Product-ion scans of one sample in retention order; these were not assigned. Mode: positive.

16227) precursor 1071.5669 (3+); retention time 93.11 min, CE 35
vs 70-100%: 1053.6517	1054.7595 | s 30-70%: 843.4514	981.8840	589.7936	1008.5248	740.6911	1052.4167	1038.6377	670.3234	821.6083	1014.8953	1155.7129	909.7345

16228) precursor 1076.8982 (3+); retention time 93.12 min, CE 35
vs 70-100%: 1059.1200	1405.3666 | s 30-70%: 659.5070	1044.7098	1033.8369	711.5203	1031.5874	701.2301	588.3291	831.8209	661.7693	1060.0171 | m 10-30%: 1041.7039	853.1777

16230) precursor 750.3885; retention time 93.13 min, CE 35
vs 70-100%: 588.3557 | m 10-30%: 570.4883

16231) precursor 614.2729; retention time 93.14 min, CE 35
vs 70-100%: 595.4091 | s 30-70%: 596.4539	553.4125 | m 10-30%: 577.5754	567.5582	597.4120	501.5873	335.3582	555.1115	521.6599	539.3763	568.2726	541.4516	289.0471

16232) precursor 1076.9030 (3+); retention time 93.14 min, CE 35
vs 70-100%: 1059.5632	1220.2261 | s 30-70%: 1060.2537	1039.6406	944.8457	1031.7065	936.1361 | m 10-30%: 977.5637	603.4481	893.8215	991.7493	651.4468	962.3926	571.4408

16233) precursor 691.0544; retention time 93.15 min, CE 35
vs 70-100%: 672.4993 | s 30-70%: 673.6185 | m 10-30%: 528.6158	591.6868	646.7972	544.7015	420.3218	402.4296	540.2998	379.2909	482.2861	601.6207	644.6639	538.3640

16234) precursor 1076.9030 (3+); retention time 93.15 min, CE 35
vs 70-100%: 1058.8905 | s 30-70%: 961.8313	1014.6964	919.4459	1596.6971	1078.9055	1096.6276	842.2451	1050.9281	1031.8652 | m 10-30%: 885.5673	709.3427	425.4036	491.0348

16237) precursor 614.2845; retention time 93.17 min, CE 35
vs 70-100%: 595.4040	596.4326 | m 10-30%: 553.3823	483.2361	455.1614	385.2417	586.1293	554.2476	527.5093	325.2731	577.7015	333.3537	521.6816	367.3280

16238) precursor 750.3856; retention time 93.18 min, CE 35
vs 70-100%: 588.4997 | m 10-30%: 570.5426 | w 0-10%: 731.5620	732.5324

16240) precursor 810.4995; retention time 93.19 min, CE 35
vs 70-100%: 793.5959 | s 30-70%: 792.7027	291.1747 | m 10-30%: 579.6614	479.5374	712.0893	775.2980	551.6293	317.1946	423.3134	716.2421	335.0831	772.9368	658.5057

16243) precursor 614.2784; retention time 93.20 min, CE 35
vs 70-100%: 595.4778 | s 30-70%: 596.5317 | m 10-30%: 553.3837	227.2591	539.5583	597.3929	578.3371	363.3015	568.5668	497.4850	351.3012	415.2617	555.5126	383.3195

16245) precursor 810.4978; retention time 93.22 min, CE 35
vs 70-100%: 793.2471 | s 30-70%: 792.2529 | m 10-30%: 291.1862	599.1241	529.4153	774.4040	621.6156 | w 0-10%: 788.0529	773.5900	556.8286	648.6335	605.5897	497.4732	360.9886

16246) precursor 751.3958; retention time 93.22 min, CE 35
vs 70-100%: 589.4395 | s 30-70%: 588.3767 | m 10-30%: 733.5056	571.5468	570.5978	732.7510 | w 0-10%: 620.6130	705.5126

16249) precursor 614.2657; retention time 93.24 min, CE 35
vs 70-100%: 595.4586 | s 30-70%: 596.5101 | m 10-30%: 597.2781	227.1297	567.5617	396.2225	449.3524	577.4511	289.2109	555.5919	425.2089	553.5383	397.0077	579.7610

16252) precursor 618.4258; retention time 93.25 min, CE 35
vs 70-100%: 599.4658	600.5200 | s 30-70%: 601.4746 | m 10-30%: 307.0836	581.9435	582.7546	525.6263	571.4306	419.2993	257.2138	562.3397	574.7205	399.3788	365.4349

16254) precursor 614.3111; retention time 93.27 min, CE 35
vs 70-100%: 595.4255 | s 30-70%: 227.0979	597.3455	596.4780 | m 10-30%: 553.5331	567.4766	554.4946	539.4199	555.4532	578.3669	568.6062	515.4738 | w 0-10%: 522.9583	581.3799

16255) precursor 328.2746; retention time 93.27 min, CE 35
vs 70-100%: 310.2576	309.2478 | w 0-10%: 249.1726	213.1281	129.0537	250.2809	143.0875	227.0953	228.1305	154.9733	299.3387	214.0375	292.3375	282.2546

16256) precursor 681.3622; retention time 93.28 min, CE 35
vs 70-100%: 301.1987 | s 30-70%: 549.1395 | m 10-30%: 662.7421	595.1182	663.6931 | w 0-10%: 499.1941	463.1490	505.1817	621.3370	509.4778	285.7723	645.5660	581.9903	507.3813

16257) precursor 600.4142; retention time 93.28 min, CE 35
vs 70-100%: 581.5206	507.4220 | s 30-70%: 582.5464	261.9440	508.6028 | m 10-30%: 221.1118	391.2466	563.4954	419.4604 | w 0-10%: 377.3294	299.3562	525.3684	583.4802	281.2476

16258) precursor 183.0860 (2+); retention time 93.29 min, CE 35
vs 70-100%: 165.0392 | s 30-70%: 146.9703 | m 10-30%: 123.0014 | w 0-10%: 128.9121	141.9623	155.0912	168.0905

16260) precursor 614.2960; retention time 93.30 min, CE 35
vs 70-100%: 595.4866	596.5683	597.3358 | s 30-70%: 227.2337 | m 10-30%: 353.3163	553.6472	567.7779	479.1790	577.6206	579.3233	556.4789	396.3292	277.1049	521.4561

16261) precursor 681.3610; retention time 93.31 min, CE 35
vs 70-100%: 301.1785 | s 30-70%: 549.1410 | m 10-30%: 662.5812	663.4876 | w 0-10%: 541.1729	258.1094	595.1733	509.3959	463.3331	403.0468	664.3347	286.1292

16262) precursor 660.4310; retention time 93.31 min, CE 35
vs 70-100%: 642.6219	641.9465 | s 30-70%: 519.6708	601.3247	599.7158	641.1390 | m 10-30%: 615.9512	236.0730	463.2313	616.7248	607.4665	382.3403	632.7267	524.9739

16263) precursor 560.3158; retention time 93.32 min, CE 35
vs 70-100%: 501.3307	542.4255 | s 30-70%: 541.4207 | m 10-30%: 543.2269	511.3743	341.1479	336.3663 | w 0-10%: 391.7603	375.2112	426.1876	487.9951	417.2058	502.5954	472.4681

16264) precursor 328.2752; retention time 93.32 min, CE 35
vs 70-100%: 310.2385	309.2407 | w 0-10%: 128.8547	250.1969	249.1452	213.2071	142.8193	227.0925	214.1557	292.1011	282.2428	155.0716	299.3498	291.2845

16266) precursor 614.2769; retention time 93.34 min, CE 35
vs 70-100%: 595.4809	596.4496 | s 30-70%: 597.2481	227.2801	567.6313 | m 10-30%: 553.3602	569.4791	541.5456	577.5080	462.9344	342.3983 | w 0-10%: 421.7816	581.4731	299.0526

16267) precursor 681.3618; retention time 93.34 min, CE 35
vs 70-100%: 301.1084 | s 30-70%: 549.2198 | m 10-30%: 663.5567	662.6929	509.4407 | w 0-10%: 621.6496	463.3217	286.2032	635.3759	433.1309	595.2083	531.2399	505.3731	637.3113

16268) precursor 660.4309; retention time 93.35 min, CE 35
vs 70-100%: 519.4853	601.5851 | s 30-70%: 641.8337	642.8378	463.3176 | m 10-30%: 555.5607	572.6760	377.1796	615.0349	339.3994	610.3842	488.5405	396.6519	308.3068

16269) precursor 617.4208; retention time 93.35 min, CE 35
vs 70-100%: 599.5835 | s 30-70%: 598.6202 | m 10-30%: 525.4749	307.0862	581.4975	353.0702	571.2254	431.3562	573.4695	561.2090	409.1241	221.1606	524.4020	445.5184

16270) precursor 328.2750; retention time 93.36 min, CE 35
vs 70-100%: 310.2492 | s 30-70%: 309.2292 | w 0-10%: 249.2207	212.9419	128.9873	282.2906	214.1090	250.1614	227.1320

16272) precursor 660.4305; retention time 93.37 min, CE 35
vs 70-100%: 642.4959	519.4791 | s 30-70%: 641.5815	463.3865	557.6656	601.3467	613.5310 | m 10-30%: 617.2635	632.7509	334.2609	605.8491	475.7376	629.6736	611.3759

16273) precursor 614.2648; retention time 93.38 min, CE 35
vs 70-100%: 595.4681 | s 30-70%: 227.2466	597.3309	596.5044 | m 10-30%: 525.4311	580.8129	521.1562	567.5806	553.6952	564.8503	403.3686 | w 0-10%: 396.3545	429.3755	397.4622

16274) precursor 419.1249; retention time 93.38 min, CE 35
vs 70-100%: 401.3080 | s 30-70%: 400.3543	317.2538 | m 10-30%: 373.0091	335.2166	385.0741	342.2511	402.2269	152.9971	345.1418	287.2916	284.8877	363.3280	327.0711

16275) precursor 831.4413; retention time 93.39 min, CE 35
vs 70-100%: 812.4797 | s 30-70%: 813.5721	666.5858 | m 10-30%: 745.6072	667.6570	742.1237	773.5053	581.4705	785.8674	648.4160	787.5852	603.8458	617.1295	553.4795

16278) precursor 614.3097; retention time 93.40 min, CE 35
vs 70-100%: 227.1515	595.4572	597.2016 | s 30-70%: 596.4000 | m 10-30%: 455.2144	568.4725	578.4973	553.6494	459.3220	386.3249	363.2778	349.2441	282.2383	271.2574

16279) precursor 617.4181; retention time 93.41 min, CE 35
vs 70-100%: 599.4730 | s 30-70%: 598.5370 | m 10-30%: 525.5770	307.1578	431.4350	559.4839	409.2169	573.2997	581.3442	580.4767	524.5236 | w 0-10%: 571.4355	353.0767	585.2669

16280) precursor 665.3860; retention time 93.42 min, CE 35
vs 70-100%: 493.4227 | m 10-30%: 413.2677	608.2183 | w 0-10%: 647.5641	646.5643	552.4258

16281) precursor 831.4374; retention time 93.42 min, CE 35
vs 70-100%: 812.5372 | s 30-70%: 813.5037 | m 10-30%: 666.6053	667.6885	491.3677	581.6245 | w 0-10%: 648.4684	731.8393	786.0406	713.5286	769.6104	372.2436	773.7131	787.4565

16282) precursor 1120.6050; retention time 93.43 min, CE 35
vs 70-100%: 944.0981	1083.5900	954.3051	797.6182 | s 30-70%: 637.7208	1101.9943	873.9348	659.7288	1102.9543	543.2499	700.9407	907.4086	867.4641	613.5062

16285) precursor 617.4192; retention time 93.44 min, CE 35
vs 70-100%: 599.5223 | s 30-70%: 598.7458 | m 10-30%: 571.3447	307.0207	221.1303	431.4924	557.3868	395.2720	581.5431	353.0491	409.2734 | w 0-10%: 524.3463	584.9221	561.3652

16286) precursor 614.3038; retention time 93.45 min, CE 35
vs 70-100%: 595.3975 | s 30-70%: 227.1594	597.2754	596.6138 | m 10-30%: 567.5514	538.7451	515.3763	525.2493	568.3256 | w 0-10%: 556.8947	395.7273	577.2586	553.5656	407.2660

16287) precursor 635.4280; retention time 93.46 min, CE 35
vs 70-100%: 616.6735	617.5252 | m 10-30%: 493.1774	309.0464	591.4932	574.8055	590.5065	589.2328	576.5785	618.3975	599.1752	541.3436	577.6011 | w 0-10%: 601.3717

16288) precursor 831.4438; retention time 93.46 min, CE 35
vs 70-100%: 812.5175 | s 30-70%: 813.5691	666.5977 | m 10-30%: 773.6302	648.5037	491.3563	581.2648	667.5211	774.5980	777.4696	717.6164	766.7318	553.3392	794.8321

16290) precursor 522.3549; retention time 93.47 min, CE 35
vs 70-100%: 504.4064 | s 30-70%: 505.4443	184.0301

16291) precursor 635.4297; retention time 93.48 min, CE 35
vs 70-100%: 617.5490	616.5745 | m 10-30%: 599.3878	589.6038	574.5628	535.0923	398.4626	533.3633	523.2375	491.2086	297.1321	543.3070	495.0723 | w 0-10%: 329.3311

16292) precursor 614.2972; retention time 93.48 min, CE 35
vs 70-100%: 595.3769	596.5302 | s 30-70%: 227.2799	597.3580 | m 10-30%: 577.6429	555.7765	539.4739	479.5192	578.4665	521.5314	553.4389 | w 0-10%: 372.9583	556.8159	572.8193

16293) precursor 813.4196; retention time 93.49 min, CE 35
vs 70-100%: 795.4299	521.2713 | s 30-70%: 549.2889	794.6487	777.4509 | m 10-30%: 753.6046	503.3410	305.2592	781.4410	528.4526	491.5590	650.7160	725.0896 | w 0-10%: 651.5546

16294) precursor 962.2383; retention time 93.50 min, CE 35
vs 70-100%: 943.6600 | s 30-70%: 797.4506	929.4437	841.2320	651.4625	916.1886	917.9629 | m 10-30%: 779.7117	683.4750	787.5854	814.4178	681.4072	827.6577	606.4766

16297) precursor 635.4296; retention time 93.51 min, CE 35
vs 70-100%: 617.5065	616.4783 | s 30-70%: 599.6005 | m 10-30%: 603.4024	517.4158	575.4795	378.7801	501.3929	576.7863	493.4586	221.1894	521.5407	588.9273	572.1949

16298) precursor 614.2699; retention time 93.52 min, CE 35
vs 70-100%: 595.3832 | s 30-70%: 227.2443	597.3683	596.4702 | m 10-30%: 567.8533	568.9224	578.3513	553.4671	515.5612	539.4907	509.8306	499.4554 | w 0-10%: 477.3147	529.4473

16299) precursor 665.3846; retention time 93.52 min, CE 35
vs 70-100%: 493.4131 | m 10-30%: 413.3616	608.2989 | w 0-10%: 552.3381	647.5819

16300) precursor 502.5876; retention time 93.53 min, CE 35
vs 70-100%: 484.4159	485.3214 | m 10-30%: 471.2837	428.2400	426.2883	444.2418	320.1450	278.2946	470.2240	474.0581	411.1753	461.3438	402.3034	442.4168

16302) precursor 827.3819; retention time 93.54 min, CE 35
vs 70-100%: 271.1716 | s 30-70%: 695.3061 | m 10-30%: 809.1403 | w 0-10%: 694.6968	313.1686

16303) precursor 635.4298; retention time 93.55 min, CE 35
vs 70-100%: 618.4180	617.3543 | s 30-70%: 619.2791	576.7950 | m 10-30%: 575.6481	600.2741	536.0295	609.5916	467.4064	545.1010	561.4274	512.4622	579.2473	577.6382

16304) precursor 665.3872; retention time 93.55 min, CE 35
vs 70-100%: 493.3336 | m 10-30%: 413.2230	608.3371 | w 0-10%: 647.4771	552.3538

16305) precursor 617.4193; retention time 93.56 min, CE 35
vs 70-100%: 600.5720 | s 30-70%: 601.5153	582.4872 | m 10-30%: 419.3691	583.5308	383.3623	573.4624 | w 0-10%: 414.3488	221.1205	490.4914	289.1659	531.3903	427.3398	233.1590

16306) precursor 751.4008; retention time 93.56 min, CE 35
vs 70-100%: 733.5921	732.8422 | s 30-70%: 589.5934	663.2914	734.6047	706.7298	735.4211 | m 10-30%: 715.3204	658.6107	383.3655	595.7204	563.2534	507.1769	704.7343

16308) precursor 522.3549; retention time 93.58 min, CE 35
vs 70-100%: 504.4236 | s 30-70%: 184.0299

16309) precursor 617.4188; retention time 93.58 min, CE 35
vs 70-100%: 599.4578	600.4556 | s 30-70%: 431.2858 | m 10-30%: 582.4932	581.6125	559.3726	221.0716	307.0511 | w 0-10%: 225.1482	525.4534	365.2581	601.4343	233.1888	432.3926

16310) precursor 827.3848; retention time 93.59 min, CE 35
vs 70-100%: 271.0595 | s 30-70%: 695.3085 | w 0-10%: 664.0677	677.3351	313.2527

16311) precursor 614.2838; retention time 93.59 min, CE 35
vs 70-100%: 595.4843 | s 30-70%: 596.4999	597.4542 | m 10-30%: 227.2699	567.4761	521.4471	463.1266	365.1214	568.8804	582.2679 | w 0-10%: 339.1492	553.6461	402.4282	309.2708

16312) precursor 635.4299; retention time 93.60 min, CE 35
vs 70-100%: 618.3552	617.4169 | m 10-30%: 577.5651	599.6954	576.4773	619.2564	494.0225	589.5472	575.5804	565.6612	533.6439	559.5622	605.1976	279.1898

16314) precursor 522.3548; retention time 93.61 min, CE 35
vs 70-100%: 504.3925 | s 30-70%: 184.0238

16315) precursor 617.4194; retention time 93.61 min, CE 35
vs 70-100%: 599.4377 | s 30-70%: 600.5336 | m 10-30%: 431.4268	582.5065	581.5224	559.5388	221.2193	525.4354	225.1443 | w 0-10%: 306.9780	365.3550	427.3190	601.4902	287.2962

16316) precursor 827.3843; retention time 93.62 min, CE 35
vs 70-100%: 271.0984 | s 30-70%: 695.3521 | w 0-10%: 664.3761	808.5270

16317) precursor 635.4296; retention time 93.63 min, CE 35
vs 70-100%: 617.4280	618.4447 | m 10-30%: 619.4252	575.7614	591.4995	381.3593	467.2314	311.1572	577.5071	422.2524	492.5131	608.2784	366.9148	607.1787

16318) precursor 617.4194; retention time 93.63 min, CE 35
vs 70-100%: 600.4658 | s 30-70%: 601.5168	582.4865 | m 10-30%: 414.3513	383.3379	221.2190	255.1604	432.3793	365.3455	583.4787	271.2482	209.1859 | w 0-10%: 429.1203	602.4886

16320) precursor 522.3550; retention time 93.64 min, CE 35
vs 70-100%: 504.4202 | m 10-30%: 184.0886

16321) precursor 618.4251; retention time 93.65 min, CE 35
vs 70-100%: 599.4520 | s 30-70%: 600.4844 | m 10-30%: 431.3094	582.5218	581.5357	559.4095	601.3278 | w 0-10%: 263.2810	225.1500	524.5999	383.3277	525.4315	223.2826	364.4412

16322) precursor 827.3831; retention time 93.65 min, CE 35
vs 70-100%: 271.0468 | s 30-70%: 695.2755 | m 10-30%: 696.2979	272.1610 | w 0-10%: 677.3405

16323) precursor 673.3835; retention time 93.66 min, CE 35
vs 70-100%: 615.3182 | s 30-70%: 655.5109	581.4444 | m 10-30%: 654.6838	629.1342	587.3568	567.4321	293.2002	367.3217 | w 0-10%: 485.7371	335.2653	529.5539	341.1246	423.3975

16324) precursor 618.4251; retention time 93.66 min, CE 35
vs 70-100%: 600.4999 | s 30-70%: 582.4086	601.4351 | m 10-30%: 414.1977	221.1604	490.4198	432.3417	233.1651	225.1515	255.2431	365.2231	337.3637	261.2321 | w 0-10%: 583.3691

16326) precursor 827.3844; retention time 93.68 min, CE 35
vs 70-100%: 271.0695 | s 30-70%: 695.3431 | m 10-30%: 696.4438	272.0906

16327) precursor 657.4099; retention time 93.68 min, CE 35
vs 70-100%: 599.4891 | m 10-30%: 565.5536	551.5117 | w 0-10%: 507.5167	639.6080	493.3727	459.4009

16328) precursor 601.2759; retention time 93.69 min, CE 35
vs 70-100%: 411.3231 | s 30-70%: 582.4413	558.4449	583.4188 | m 10-30%: 323.1295	367.4198	557.5536	508.5396	262.1849	366.3918	529.5685	379.3932	221.1411 | w 0-10%: 377.3348

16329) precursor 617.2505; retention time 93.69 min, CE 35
vs 70-100%: 599.4969 | s 30-70%: 598.5162 | m 10-30%: 431.4620	559.4802	581.5014 | w 0-10%: 377.3108	263.2096	563.5475	558.6013	524.5213	541.3475	523.6152	427.4109	225.2222

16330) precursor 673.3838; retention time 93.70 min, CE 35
vs 70-100%: 615.5474 | s 30-70%: 655.4077	654.6710	581.4982	587.1219	567.3478 | m 10-30%: 367.2742	629.1149	293.2673	614.8884	523.3107	403.0259 | w 0-10%: 515.4398	547.4374

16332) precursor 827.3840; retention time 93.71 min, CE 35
vs 70-100%: 271.0823 | s 30-70%: 695.3352	696.3907 | m 10-30%: 272.1625

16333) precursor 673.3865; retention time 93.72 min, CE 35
vs 70-100%: 615.4634 | s 30-70%: 629.3745	654.5711	581.2693 | m 10-30%: 655.5189	587.2847	567.4130	367.3436	293.0485	523.3859	614.5601 | w 0-10%: 575.5383	475.3903	557.3856

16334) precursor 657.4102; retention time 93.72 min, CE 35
vs 70-100%: 599.5323 | m 10-30%: 565.4364	551.4730 | w 0-10%: 639.5358	507.3615	493.4694

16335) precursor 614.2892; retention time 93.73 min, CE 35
vs 70-100%: 595.3971	596.3321 | m 10-30%: 553.5120	568.7198	597.4718	497.3787	279.1193	539.5192	577.9429	353.2803	227.2377	463.0956 | w 0-10%: 407.4598	571.6349

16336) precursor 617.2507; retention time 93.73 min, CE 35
vs 70-100%: 599.4834 | m 10-30%: 598.4064	431.3481	559.5586	581.6050	221.1722 | w 0-10%: 261.2198	525.3675	285.2104	557.3370	524.4670	391.4817	275.3094	311.1536

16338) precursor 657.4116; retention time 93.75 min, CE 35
vs 70-100%: 599.5516 | m 10-30%: 565.4551	551.4565 | w 0-10%: 507.4401	459.4540	639.4936	493.4826

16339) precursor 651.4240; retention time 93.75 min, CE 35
vs 70-100%: 271.0356 | s 30-70%: 519.1534 | w 0-10%: 633.5267	565.1662	433.1072

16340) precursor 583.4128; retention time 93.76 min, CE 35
vs 70-100%: 565.4958 | s 30-70%: 491.4612 | m 10-30%: 564.7863	547.5889	221.0837 | w 0-10%: 375.3660	275.1404	523.4967	483.4091	209.2566	525.4728	503.3821	415.3233	397.4218

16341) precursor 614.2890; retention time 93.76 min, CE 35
vs 70-100%: 595.3999 | s 30-70%: 596.4608 | m 10-30%: 460.7040	463.3239	556.3992	553.3509	335.3289	516.7712	381.2560	567.7579	597.4910 | w 0-10%: 415.1196	555.6000	577.3342

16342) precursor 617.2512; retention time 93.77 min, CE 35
vs 70-100%: 599.5037 | s 30-70%: 431.3202	598.6148 | m 10-30%: 559.5638	581.5107	221.1378 | w 0-10%: 391.3981	287.2636	365.2744	233.2535	580.5103	575.6422	377.3557	311.2919

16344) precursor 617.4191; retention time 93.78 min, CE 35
vs 70-100%: 599.5154 | m 10-30%: 431.3337	598.5731	559.5558	581.6103 | w 0-10%: 377.3502	221.1591	195.0870	541.3851	525.5587	225.1213	287.3077	275.2218	209.1380

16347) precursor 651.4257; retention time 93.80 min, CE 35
vs 70-100%: 271.0930 | s 30-70%: 519.2525 | w 0-10%: 565.1535	433.0741	633.4727

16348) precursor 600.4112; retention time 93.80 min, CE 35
vs 70-100%: 581.4905	507.4266	582.5640 | s 30-70%: 411.2932	221.1651 | m 10-30%: 508.4418	391.4091	563.4974	558.4650	431.2865	541.4727	557.4622	233.1261	299.2552

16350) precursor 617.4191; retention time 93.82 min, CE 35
vs 70-100%: 599.5078 | s 30-70%: 431.3122	598.6553 | m 10-30%: 559.5732 | w 0-10%: 581.6555	377.3682	557.4096	365.3410	575.6144	311.3612	391.3400	221.1818	355.3245	445.3425

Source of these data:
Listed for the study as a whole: Petroselinum crispum, blank sample
MS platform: LTQ-FT (Thermo Fisher Scientific)
Sample: organism: Petroselinum crispum; treatment: cultivation shelf grown; cultivar: Paramount; tissue: shoot
Data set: LC-MS analysis of parsley
Accession: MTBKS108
